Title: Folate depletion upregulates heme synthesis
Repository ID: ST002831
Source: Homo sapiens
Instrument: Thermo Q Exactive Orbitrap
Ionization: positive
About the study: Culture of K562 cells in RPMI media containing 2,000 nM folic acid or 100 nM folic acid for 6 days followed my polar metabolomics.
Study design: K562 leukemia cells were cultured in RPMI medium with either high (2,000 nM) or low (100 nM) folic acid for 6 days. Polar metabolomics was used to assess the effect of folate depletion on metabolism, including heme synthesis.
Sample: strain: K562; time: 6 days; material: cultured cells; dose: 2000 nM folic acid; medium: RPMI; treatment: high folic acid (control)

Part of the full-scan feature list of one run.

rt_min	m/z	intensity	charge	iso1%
11.42	624.070	1.1e5	-	-
11.42	281.099	1.1e5	-	-
11.42	321.093	1.0e5	-	-
11.46	314.049	1.2e5	-	-
11.50	484.277	6.7e5	1	25
11.50	263.087	2.8e5	-	-
11.50	262.139	1.3e5	-	-
11.53	290.146	9.6e5	1	11
11.53	139.087	8.3e5	1	6
11.53	323.069	3.6e5	2	29
11.53	284.197	2.7e5	-	-
11.53	181.009	2.1e5	-	-
11.53	360.140	1.7e5	-	-
11.53	330.043	1.6e5	-	-
11.53	271.056	1.6e5	-	-
11.53	143.082	1.1e5	-	-
11.57	645.132	2.3e5	1	27
11.57	278.099	1.4e5	-	-
11.57	617.948	1.1e5	-	-
11.61	362.063	7.2e5	1	18
11.61	290.098	3.5e5	-	-
11.61	175.144	1.9e5	-	-
11.61	325.088	1.6e5	-	-
11.61	322.070	1.3e5	-	-
11.61	211.039	1.1e5	-	-
11.61	384.045	1.0e5	-	-
11.64	351.067	1.5e6	1	13
11.64	467.998	1.9e5	-	-
11.64	329.060	1.5e5	-	-
11.64	349.088	1.1e5	-	-
11.68	330.073	1.6e5	-	-
11.72	188.176	6.4e5	-	-
11.72	234.077	3.8e5	-	-
11.72	194.118	2.0e5	-	-
11.72	830.423	1.6e5	-	-
11.72	399.145	1.3e5	-	-
11.72	618.073	1.0e5	-	-
11.75	238.038	1.2e6	-	-
11.75	203.151	9.7e5	1	8
11.75	171.113	9.5e5	1	11
11.75	168.990	3.2e5	-	-
11.75	651.108	2.1e5	-	-
11.75	657.124	2.0e5	-	-
11.75	184.066	1.5e5	-	-
11.75	72.081	1.4e5	-	-
11.79	277.103	1.6e6	1	12
11.79	484.117	6.2e5	1	20
11.79	259.092	5.9e5	-	-
11.79	231.044	4.1e5	-	-
11.79	494.108	2.9e5	-	-
11.79	150.979	2.6e5	-	-
11.79	454.098	2.0e5	-	-
11.79	326.057	1.4e5	-	-
11.79	355.074	1.4e5	-	-
11.79	185.038	1.3e5	-	-
11.79	184.082	1.1e5	-	-
11.79	248.077	1.1e5	-	-
11.82	285.072	5.0e5	-	-
11.82	590.090	1.9e5	-	-
11.82	275.567	1.7e5	-	-
11.82	298.570	1.4e5	-	-
11.86	309.129	3.2e5	-	-
11.86	388.109	1.7e5	-	-
11.86	385.134	1.6e5	-	-
11.86	203.184	1.1e5	-	-
11.86	195.123	1.1e5	-	-
11.90	245.077	1.5e6	1	12
11.90	279.082	4.2e5	-	-
11.90	524.956	2.2e5	-	-
11.90	219.098	1.9e5	-	-
11.90	234.185	1.3e5	-	-
11.90	299.051	1.2e5	-	-
11.93	239.139	1.0e6	-	-
11.93	249.072	1.0e6	-	-
11.93	519.110	8.3e5	1	26
11.93	259.021	7.2e5	-	-
11.93	499.003	4.6e5	-	-
11.93	522.923	4.4e5	-	-
11.93	547.973	4.2e5	1	24
11.93	523.972	3.1e5	1	21
11.93	97.029	2.6e5	-	-
11.93	277.032	2.1e5	-	-
11.93	968.944	2.0e5	-	-
11.93	171.040	1.7e5	-	-
11.93	139.018	1.4e5	-	-
11.93	97.027	1.4e5	-	-
11.93	241.155	1.3e5	-	-
11.93	215.030	1.3e5	-	-
11.93	355.098	1.2e5	-	-
11.93	211.003	1.2e5	-	-
11.93	328.088	1.0e5	-	-
11.93	528.927	1.0e5	-	-
11.93	544.906	9.9e4	-	-
11.97	444.032	6.9e5	1	12
11.97	320.062	4.1e5	-	-
11.97	228.196	3.9e5	-	-
11.97	563.950	3.7e5	-	-
11.97	172.024	2.7e5	-	-
11.97	547.142	2.3e5	-	-
11.97	321.093	2.2e5	-	-
11.97	540.934	1.4e5	-	-
11.97	383.130	1.3e5	-	-
11.97	474.992	1.3e5	-	-
11.97	990.919	1.3e5	-	-
11.97	302.051	1.2e5	-	-
12.01	344.061	1.1e6	1	15
12.01	312.035	2.2e5	-	-
12.01	200.165	2.0e5	-	-
12.01	389.119	1.8e5	-	-
12.01	184.065	1.5e5	-	-
12.01	421.109	1.2e5	-	-
12.01	216.050	1.1e5	-	-
12.01	163.133	1.1e5	-	-
12.01	405.010	1.1e5	-	-
12.04	277.199	5.8e5	-	-
12.04	180.087	5.1e5	-	-
12.04	824.972	4.1e5	-	-
12.04	188.116	3.3e5	-	-
12.04	243.026	3.3e5	-	-
12.04	338.065	3.1e5	-	-
12.04	225.016	2.4e5	-	-
12.04	375.224	2.0e5	-	-
12.04	380.083	1.8e5	-	-
12.04	225.039	1.6e5	-	-
12.04	240.142	1.5e5	-	-
12.04	623.695	1.3e5	-	-
12.04	711.934	1.2e5	-	-
12.04	469.131	1.2e5	-	-
12.04	340.019	1.1e5	-	-
12.08	269.029	6.9e5	1	12
12.08	162.076	4.9e5	-	-
12.08	310.009	4.0e5	-	-
12.08	127.039	3.7e5	-	-
12.08	292.982	3.6e5	-	-
12.08	846.952	2.1e5	-	-
12.08	176.995	2.0e5	-	-
12.08	338.342	1.9e5	-	-
12.08	304.982	1.7e5	-	-
12.08	304.066	1.5e5	-	-
12.08	441.099	1.4e5	-	-
12.08	109.028	1.2e5	-	-
12.08	204.087	1.1e5	-	-
12.08	322.973	1.1e5	-	-
12.08	138.055	1.1e5	-	-
12.08	308.044	1.1e5	-	-
12.08	862.919	1.0e5	-	-
12.08	408.078	1.0e5	-	-
12.12	362.985	1.6e6	1	7
12.12	309.129	1.2e6	-	-
12.12	310.113	6.1e5	-	-
12.12	104.107	5.6e5	-	-
12.12	194.085	4.6e5	1	12
12.12	172.134	3.0e5	-	-
12.12	702.982	2.7e5	-	-
12.12	680.999	2.5e5	-	-
12.12	131.053	2.4e5	-	-
12.12	207.006	2.0e5	-	-
12.12	264.071	1.8e5	-	-
12.12	400.970	1.5e5	-	-
12.12	144.066	1.3e5	-	-
12.12	200.111	1.3e5	-	-
12.12	251.047	1.1e5	-	-
12.12	229.118	1.0e5	-	-
12.15	362.072	9.8e5	1	13
12.15	266.967	7.4e5	-	-
12.19	390.103	1.6e6	1	17
12.19	345.045	1.0e6	1	15
12.19	210.061	4.5e5	-	-
12.19	313.019	1.9e5	-	-
12.19	448.109	1.5e5	-	-
12.19	193.035	1.4e5	-	-
12.19	175.024	1.3e5	-	-
12.19	313.067	1.2e5	-	-
12.19	211.108	1.1e5	-	-
12.19	238.092	1.1e5	-	-
12.19	277.180	1.1e5	-	-
12.22	367.027	2.5e5	-	-
12.22	256.030	1.7e5	-	-
12.22	230.990	1.2e5	-	-
12.22	845.968	1.1e5	-	-
12.22	383.001	1.1e5	-	-
12.22	823.989	1.1e5	-	-
12.26	301.067	1.5e6	1	12
12.26	199.108	1.1e6	-	-
12.26	505.961	6.8e5	1	32
12.26	464.082	5.2e5	1	18
12.26	243.061	3.8e5	-	-
12.26	371.014	2.3e5	-	-
12.26	521.939	2.0e5	-	-
12.30	353.003	6.0e5	-	-
12.30	273.072	5.6e5	-	-
12.30	364.203	2.6e5	2	48
12.30	505.976	2.4e5	-	-
12.30	606.085	2.2e5	-	-
12.33	356.076	4.9e5	1	11
12.37	287.087	1.3e5	-	-
12.41	306.093	5.4e5	1	12
12.41	328.075	3.7e5	-	-
12.41	384.967	1.5e5	-	-
12.41	298.187	1.0e5	-	-
